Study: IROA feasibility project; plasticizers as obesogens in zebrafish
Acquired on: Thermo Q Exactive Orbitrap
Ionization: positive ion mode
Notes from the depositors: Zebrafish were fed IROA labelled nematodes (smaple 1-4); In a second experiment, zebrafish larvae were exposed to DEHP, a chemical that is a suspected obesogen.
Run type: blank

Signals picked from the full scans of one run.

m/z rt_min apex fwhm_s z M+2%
79.018 11.84 2.0e5 3 - -
214.089 11.90 6.0e5 3 1 4
482.369 11.93 2.3e5 5 1 7
79.018 11.93 2.1e5 5 - -
79.018 12.01 1.8e5 1 - -
79.018 12.04 1.9e5 2 - -
79.018 12.10 2.0e5 3 - -
277.178 12.12 8.4e5 3 1 2
262.143 12.12 3.3e5 3 1 -
203.107 12.12 2.1e5 3 1 -
70.013 12.13 2.9e5 45 - -
79.018 12.14 1.8e5 3 - -
311.185 12.17 1.4e6 3 1 3
333.166 12.17 1.7e5 3 1 -
79.018 12.18 1.7e5 2 - -
209.153 12.20 2.3e5 4 1 -
79.018 12.23 1.8e5 3 - -
274.273 12.24 1.4e7 3 1 2
296.255 12.24 1.8e6 3 1 2
74.060 12.24 3.5e5 47 - -
84.064 12.24 1.5e5 3 - -
81.521 12.27 1.3e6 23 - -
230.247 12.29 1.4e6 3 1 1
540.411 12.31 2.0e5 5 1 -
79.018 12.33 1.6e5 2 - -
171.138 12.34 2.0e5 6 1 -
413.288 12.34 1.7e5 2 1 -
129.127 12.37 3.8e5 3 1 -
79.018 12.37 1.7e5 3 - -
327.006 12.38 2.4e5 3 1 97
186.221 12.38 1.8e5 3 1 -
79.018 12.41 1.7e5 2 - -
177.054 12.42 5.0e5 3 1 -
223.096 12.42 4.4e5 3 1 -
245.077 12.42 2.8e5 3 1 -
354.285 12.42 1.9e6 3 1 3
359.238 12.42 2.3e5 3 1 -
163.132 12.42 2.1e5 3 1 -
79.018 12.47 1.5e5 1 - -
376.201 12.50 2.2e5 4 1 4
